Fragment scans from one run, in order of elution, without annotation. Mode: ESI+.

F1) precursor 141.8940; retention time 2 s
strong (>30%): 102.0131
medium (5-30%): 60.9864 100.9552 102.9512
weak (<5%): 123.9694 98.9567

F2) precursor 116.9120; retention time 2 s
strong (>30%): 102.0126 60.9915
medium (5-30%): 60.9835 61.0091
weak (<5%): 103.0538

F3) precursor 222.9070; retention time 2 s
strong (>30%): 204.9486 142.9078 183.9349 205.9047 165.0589 97.9653 97.9734 141.9577 160.9570 206.0567 206.0017 162.0153 207.0297
medium (5-30%): 137.9650 165.9188 113.9621 206.0130 207.0728 141.9379 124.8924 123.0855 182.9854

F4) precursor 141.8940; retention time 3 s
strong (>30%): 102.0134
medium (5-30%): 120.0218 60.9871 117.0718 79.0002 139.9928
weak (<5%): 104.0134 100.9622 122.9795 103.0165 100.9525 59.9276 102.9532

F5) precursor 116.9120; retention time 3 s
strong (>30%): 102.0108 60.9876
medium (5-30%): 65.0395

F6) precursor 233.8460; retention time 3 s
strong (>30%): 194.9515 192.9746 195.9304 216.0856 154.9042 193.9281
medium (5-30%): 165.0186 150.9691 173.0300 217.1888 175.9167 122.9333 194.9689 166.9599 122.9714 195.9501 189.0440 118.9918 200.0170 217.0811 199.0532 192.1006

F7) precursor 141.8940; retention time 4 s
strong (>30%): 102.0135
medium (5-30%): 100.9571 100.0870 60.9855 120.0230 124.9222
weak (<5%): 103.9601 127.0597 99.9557 82.0345

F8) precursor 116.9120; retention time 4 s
strong (>30%): 102.0135
medium (5-30%): 60.9855 61.0123

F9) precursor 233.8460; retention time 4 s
strong (>30%): 194.9546 192.9752
medium (5-30%): 150.9634 195.9304 100.0786 193.9280 166.9577 148.0168 196.0313 194.9317 219.9191 138.9716 198.0191 191.9946 168.9747 182.9979 216.0709
weak (<5%): 160.1228 148.9850 180.9210 152.9073 153.0189

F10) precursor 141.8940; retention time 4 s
strong (>30%): 102.0124
medium (5-30%): 100.9581 60.9868 120.0261 100.9901 128.0500 78.9963
weak (<5%): 59.9285 102.9528 118.9634 81.9464 82.9385 124.9211

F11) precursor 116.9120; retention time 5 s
strong (>30%): 102.0124
medium (5-30%): 60.9860 60.9914 102.0979

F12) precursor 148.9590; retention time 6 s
strong (>30%): 130.0085 88.9799 78.9968 86.0183
medium (5-30%): 121.0280 131.0125 65.0393
weak (<5%): 102.0158 105.0367 132.9955 60.9840 89.9893 93.0260 130.1294 93.0335 90.9853

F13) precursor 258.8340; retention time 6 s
strong (>30%): 133.0020
medium (5-30%): 134.9972 173.9687 131.9837 176.9260 201.9004 241.0971 160.9209 172.9983 217.9498 173.0468 174.9731 219.0337 131.0762 109.1043 172.9677 218.9088 241.1968 113.9569 134.9051
weak (<5%): 176.9620 179.8836

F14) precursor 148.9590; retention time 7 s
strong (>30%): 130.0075 86.0198 78.9968
medium (5-30%): 88.9781 88.9860 131.0068 102.0120 121.0266
weak (<5%): 132.0156 130.1677 60.9884 106.9941 112.9549 130.0528 110.9726 134.0374 130.0863 105.0364

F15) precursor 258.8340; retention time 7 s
strong (>30%): 132.9976 133.0054 173.9587 217.9585
medium (5-30%): 257.2462 133.9990 243.0828 173.9692 134.9974 214.9248 220.9696 133.0556 173.1355 188.8984 143.9555 157.9194 133.0843 144.8706 225.8624 199.9313 177.9442 176.9234

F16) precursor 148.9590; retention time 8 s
strong (>30%): 130.0077 88.9816
medium (5-30%): 78.9982 121.0269 86.0203 93.0330
weak (<5%): 97.0089 122.0312 131.0130 111.0462 105.0357 65.0378

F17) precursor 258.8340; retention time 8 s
strong (>30%): 133.0009
medium (5-30%): 173.9684 171.9859 160.9072 170.9083 217.9590 178.9690 177.9431 160.9200 243.0740 220.9166 176.9382 159.0206 109.1161 104.9689 187.1469 174.0157 200.8990 213.1273
weak (<5%): 201.0487 226.9875 201.8556

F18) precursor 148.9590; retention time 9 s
strong (>30%): 130.0082 88.9825 121.0288
medium (5-30%): 78.9952 86.0192 112.9506 102.0138 130.1497
weak (<5%): 106.9939 93.0336 105.0320 121.0659 87.0124

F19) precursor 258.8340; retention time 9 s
strong (>30%): 133.0002
medium (5-30%): 173.9567 134.9930 217.9599 181.9456 179.1782 243.0914 160.9106 186.9118 225.0704 241.1027 185.9317 173.0271 243.0800 225.8646 218.0393 219.0244
weak (<5%): 246.0916 200.9107 170.9810 129.0706 151.0885

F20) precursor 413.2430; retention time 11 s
strong (>30%): 396.2661 355.2384 334.8359 395.0521 263.0371 112.1292 210.0316 308.9472 266.7634 305.3584 353.2288
medium (5-30%): 260.8324 344.1222 281.8999 406.0161 334.8487 352.4062 255.1225 115.8582 301.1399 223.1316 348.8788

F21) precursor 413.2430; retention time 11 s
strong (>30%): 396.2688 355.2416 397.2703 334.8407 284.8811 265.2412 281.3102 301.1419 201.8618 353.3693 290.0370 289.8316 149.0665
medium (5-30%): 327.2159 373.2283 354.8340 363.3695 353.2272 334.8263 332.8445 300.9462 290.8419

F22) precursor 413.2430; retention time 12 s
strong (>30%): 396.2705 334.8373 333.9440 280.9564 326.9448
medium (5-30%): 355.2356 279.1791 379.8380 265.0109 397.2593 327.1929 310.3465 396.0684 303.8161 395.0648 375.2696 301.1443 351.2103 368.2341 279.9191 353.2325 290.3010

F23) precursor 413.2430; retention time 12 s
strong (>30%): 349.9550 334.8333 396.2842 396.2632 375.1305 327.2126 379.8269 308.9998 395.0602 358.9566 119.0806 353.2292 297.8669 397.2704 334.1775 354.2162 312.0029 355.2563 356.2413 295.3543 359.8403 286.3503

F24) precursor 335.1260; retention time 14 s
strong (>30%): 258.8657 276.9277 304.8643 264.2363 250.2438 182.8816 230.8448 120.1529 172.8556 149.9036 196.1890 316.2089 100.1017 278.9038 211.0002 230.8887 116.9801 254.8554 255.8624 281.9451 325.9528 105.0563

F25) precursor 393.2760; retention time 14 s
strong (>30%): 338.9315 334.8368 311.1646 310.1589 309.1467 297.8757 265.1104
medium (5-30%): 350.8795 283.8911 365.0379 287.0451 295.8123 276.8882 300.3371 313.1972 363.3517 269.9231 215.8705 332.8531 287.9347 290.8451 350.8929

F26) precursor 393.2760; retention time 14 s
strong (>30%): 338.9292 311.1607 334.8441 285.3110 355.2398 329.8961 352.7759
medium (5-30%): 293.0500 349.0533 261.8799 354.1882 334.8179 308.1695 356.2386 264.8307 309.1532 261.8514 335.8436 232.1006 243.8342 269.0919 373.2491

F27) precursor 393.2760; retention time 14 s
strong (>30%): 311.1635 338.9286 290.8386 106.9833
medium (5-30%): 313.8219 352.2035 328.2607 334.8332 338.9437 149.1345 260.8402 290.3405 354.2254 339.9305 295.8227 141.0161 351.8890 267.9816 235.9296 251.1840 307.1359 309.1436

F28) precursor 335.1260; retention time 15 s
strong (>30%): 232.8679 295.1301 84.9548 146.9306 253.8904 235.8643 277.9290 245.8726 264.9284 276.8856 220.9375 256.8387 256.8734 200.0178 237.0557 250.0929
medium (5-30%): 211.0544 292.9258 201.9034 321.3172 254.8674 274.8530

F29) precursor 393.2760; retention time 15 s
strong (>30%): 311.1679 338.9289 321.9089 349.0605
medium (5-30%): 253.8256 354.8563 290.3206 290.8391 350.8691 159.0419 279.0536 285.8626 351.8264 115.9837 334.8344 260.8356 255.2159 298.3064 309.1547 200.9764 156.9749 201.1597

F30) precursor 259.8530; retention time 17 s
strong (>30%): 133.0027
medium (5-30%): 225.1115 221.1572 178.9232 160.9637 217.9532 222.0234 136.9680 243.0808 211.8834 224.8880 176.9315 220.9731 173.9719 173.9592 201.9131 244.0824 186.9059 204.9481 241.0767 68.9412 168.0594

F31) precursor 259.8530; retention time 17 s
strong (>30%): 133.0010 204.9469
medium (5-30%): 243.0773 176.9318 134.9967 175.1417 245.1033 134.0042 175.9173 173.9531 186.9100 196.9127 151.9695 172.9409 146.9902 208.9190 198.0146 160.9568 241.0554 180.9627 173.9632 171.0643

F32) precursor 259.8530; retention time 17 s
strong (>30%): 133.0016 204.9485
medium (5-30%): 173.9673 205.0772 134.9962 219.9476 206.9115 104.9708 225.0704 183.0954 192.9726 128.9824 243.0863 83.0824 174.9134 186.9142 194.9358 178.9639 221.9867 201.0322 199.0309 209.0760

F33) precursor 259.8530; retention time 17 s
strong (>30%): 133.0023
medium (5-30%): 160.9082 222.9605 204.9521 243.0784 160.9586 217.9920 217.9569 134.9974 173.9643 137.8840 180.8899 80.9442 116.9717 176.9222 188.9009 191.0580 215.0833 173.9996 61.0138 132.9752 135.9733

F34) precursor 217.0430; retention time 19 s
strong (>30%): 201.0408 142.9076 183.9303 94.0250 133.9225 141.0087 161.0434
medium (5-30%): 199.0522 67.9086 180.0231 102.0875 92.0489 138.9574 177.0041

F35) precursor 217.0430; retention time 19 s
strong (>30%): 201.0457 141.0100 142.9071 201.0547
medium (5-30%): 181.9126 106.9974 162.9921 202.0595 128.0651 134.9698 200.0218 158.8962 159.0231 136.9705 130.9877 133.9868 171.9316 159.0131 183.9351 142.9156 181.0792 199.0141

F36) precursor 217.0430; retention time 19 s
strong (>30%): 133.9294 201.0423 90.9084 178.9587 92.0522 165.9239 180.9469 176.0197
medium (5-30%): 131.9321 174.0240 183.9379 92.9045 141.0092 199.0186 94.9623 135.1150 183.0243 171.1159 102.9918 159.0784 96.0337 137.0581

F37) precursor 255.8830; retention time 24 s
strong (>30%): 133.0005 217.0266
medium (5-30%): 198.9408 213.1320 217.9587 174.9646 153.9077 198.0961 176.9623 169.0209 201.1658 173.9763 214.8968 155.9139 227.0560 200.9703 164.9059 214.9256 91.0462 240.0672 176.9261 170.9777

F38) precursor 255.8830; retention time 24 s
strong (>30%): 133.0006 173.9641 153.9109 214.9061 174.0030
medium (5-30%): 156.9542 144.1402 241.0600 170.0283 171.9666 217.9611 168.9423 195.0635 236.9758 176.9692 158.1529 159.9681 232.9184 214.0096 197.9040 174.9596 240.1211

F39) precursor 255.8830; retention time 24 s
strong (>30%): 133.0009 173.9646 217.0317 201.8595 214.9237 176.9353 129.8831 166.9134 153.0195 119.0802
medium (5-30%): 199.9954 215.0173 217.9544 153.9218 146.9150 216.9666 168.9947 199.9121 206.9985 170.9831 151.0047 159.1589

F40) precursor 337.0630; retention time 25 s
strong (>30%): 299.1637
medium (5-30%): 251.1165 203.0634 211.8473 129.8411 224.9066 321.9773 210.8622 212.0860 255.8581 255.9645 313.1530 233.9030 264.2516 275.1585 212.8259 259.0216 168.8635 297.2212 322.1887 300.8545 323.1828

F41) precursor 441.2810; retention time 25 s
strong (>30%): 90.9766 158.9615
medium (5-30%): 422.8959 315.1642 341.0146 315.2558 350.8987 262.2871 403.2106 361.8287 170.9981 334.8357 307.8764 356.8784 364.2209 378.8430 308.9800 299.1855 399.2596 403.1480 399.2219 365.7629

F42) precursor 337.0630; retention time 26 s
strong (>30%): 299.1583 254.8825
medium (5-30%): 275.8339 255.8712 297.2442 281.9379 297.2212 295.1716 279.1373 184.1717 337.0652 306.1157 165.9171 223.8493 299.1933 300.8531 318.1700 164.8714 297.1451 299.0596 181.1593 298.8825

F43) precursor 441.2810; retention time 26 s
strong (>30%): 90.9757
medium (5-30%): 158.9679 240.9012 394.8899 226.9445 382.1892 353.2166 401.2556 329.7959 334.8474 340.7936
weak (<5%): 353.2273 345.8593 315.1694 383.2368 246.8870 168.9647 310.8578 341.0254 236.9051 324.9787 326.8764

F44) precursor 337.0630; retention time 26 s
strong (>30%): 299.1623
medium (5-30%): 275.2018 300.1633 183.0446 208.8257 253.0875 291.2195 182.8791 321.0535 291.0329 337.0606 248.9288 203.0633 255.8591 292.9184 255.0987 264.2202 295.1940 303.1820 282.0412 232.8654 269.0824

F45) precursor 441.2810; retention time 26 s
strong (>30%): 90.9749 158.9636 395.0376
medium (5-30%): 403.1375 158.9735 226.8676 286.8499 329.3164 378.8419 315.1624 329.1844 389.8412 397.2687 236.9089 326.8307 316.1544 423.0878 315.1467 425.2207 91.9779 367.7963 317.1487

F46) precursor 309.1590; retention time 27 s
strong (>30%): 209.8946 204.9505 109.0056 209.0234 219.8413 247.1157 204.2128 51.9566 211.8769 227.0381 264.0307 254.8720 199.7619 249.0598
medium (5-30%): 166.9030 227.8609 72.9350 60.9272 222.0051 75.9241 309.1621 133.1484

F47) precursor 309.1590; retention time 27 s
strong (>30%): 166.8891 254.8215 205.9083 228.0933 223.8738 221.8964 221.8828 197.0328 164.8690 254.8623 196.9960 269.0059 219.0856 173.9042 189.9180 252.9814 224.8798
medium (5-30%): 268.1420 212.8882 144.1431 208.9148 230.9011

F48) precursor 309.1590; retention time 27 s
strong (>30%): 226.0531 221.8773 268.9206 254.8677 223.8725 155.9785 203.0985 193.9409 229.0513 225.8779 226.0143 164.8754 224.8776 217.9483 196.9162 227.9518 254.9273 234.9106 267.8979 271.1151
medium (5-30%): 166.8884 221.9659

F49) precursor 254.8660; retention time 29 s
strong (>30%): 194.9529 195.9082 150.9612 166.9569 196.9848 216.9407 220.9700 211.0045 198.9207 238.2916 184.9674 194.9672 236.9996 215.9880 227.7796 195.9593
medium (5-30%): 60.9781 218.0058 59.0003 216.0855 198.9334 199.9295

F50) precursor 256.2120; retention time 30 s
strong (>30%): 133.0008 166.9832 247.2971
medium (5-30%): 173.9757 217.9921 198.9277 110.0258 160.9026 166.9503 171.1179 65.9351 232.1961 220.8765 176.9214 212.1174 238.9634 251.2526 173.9624 173.9980 200.8498 216.9323 183.0355

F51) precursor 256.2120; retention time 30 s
strong (>30%): 133.0034
medium (5-30%): 198.9276 173.9646 132.9925 218.0090 192.9723 216.9324 215.0137 217.9491 109.0755 216.9700 167.9618 104.9679 195.9109 79.0645 173.8712 218.9934 131.9537 143.9547 234.9592 122.9415 238.9285

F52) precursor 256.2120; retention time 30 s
strong (>30%): 133.0010
medium (5-30%): 200.0063 168.9504 198.9193 217.9537 216.9458 221.9772 214.0138 178.9043 81.0662 171.9709 104.9678 170.8809 74.0190 241.0589 151.9216 176.9202 217.9811 137.9630 168.9200 195.9058 238.9746

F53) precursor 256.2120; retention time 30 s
strong (>30%): 132.9979 133.0052
medium (5-30%): 188.9089 239.0742 236.9460 218.9248 240.9729 132.9751 153.0049 216.9360 173.9685 173.0274 238.9747 176.9626 176.9299 198.9450 214.0209 195.9450 220.9246 178.9155 104.9686 152.9232

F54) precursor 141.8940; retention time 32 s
strong (>30%): 102.0124
medium (5-30%): 124.9228 100.9579 103.9542 60.9842
weak (<5%): 78.9949 124.9114 102.9595 104.8961 85.0026 126.9270 60.9922 108.9318 120.0305 117.0686 90.9159 101.0709

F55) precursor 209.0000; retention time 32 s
strong (>30%): 173.0391 135.0231 117.0119 161.0392 105.0110
medium (5-30%): 143.0270 129.0112 128.9612 166.9606 114.9955 131.0282 191.0470 87.0012 133.0070 146.9719 169.9949 169.9858 138.9649 99.0003 192.9773 99.0085
weak (<5%): 174.0390

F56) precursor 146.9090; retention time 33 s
strong (>30%): 130.0074
medium (5-30%): 78.9964 88.9816 86.0187
weak (<5%): 121.0301 102.0180 60.9844 131.0099 88.0749 115.0332

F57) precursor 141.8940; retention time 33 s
strong (>30%): 102.0132 100.9574 124.9176
medium (5-30%): 120.0139 60.9863 99.9630 108.9251 104.0191 104.0100
weak (<5%): 59.9303 98.9627 127.0528 99.9546

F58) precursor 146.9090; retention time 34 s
strong (>30%): 130.0073 88.9828
medium (5-30%): 86.0207 121.0647 88.9746 75.0004 89.0406 78.9983 113.9641 105.9581 102.0152
weak (<5%): 86.9542 98.9690 128.0455 93.0198 113.9563 89.0719 102.0038

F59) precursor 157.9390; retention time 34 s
strong (>30%): 97.9708 93.0120
medium (5-30%): 102.9977 88.9825 130.0046 141.9575 144.0184 116.9782 72.9854 113.9627 70.0266 86.0160 111.0218 142.9325 140.9642 121.0110 144.0295 124.9187 116.0311 78.9977 56.9416 120.0245

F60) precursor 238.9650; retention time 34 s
strong (>30%): 197.9279 204.9478 160.9931 161.9351 161.9169 200.8998
medium (5-30%): 154.9869 201.0342 196.9960 116.0140 197.9647 201.0129 179.0562 190.9185 166.9576 179.0733 222.1217 222.9478 171.0178 172.9102 190.9535 199.0487

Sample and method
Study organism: Lecanicillium psalliotae
Mass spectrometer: Xevo TQ MS
Strain: H35
Dataset: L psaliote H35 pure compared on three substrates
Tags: Hyperparasite fungi
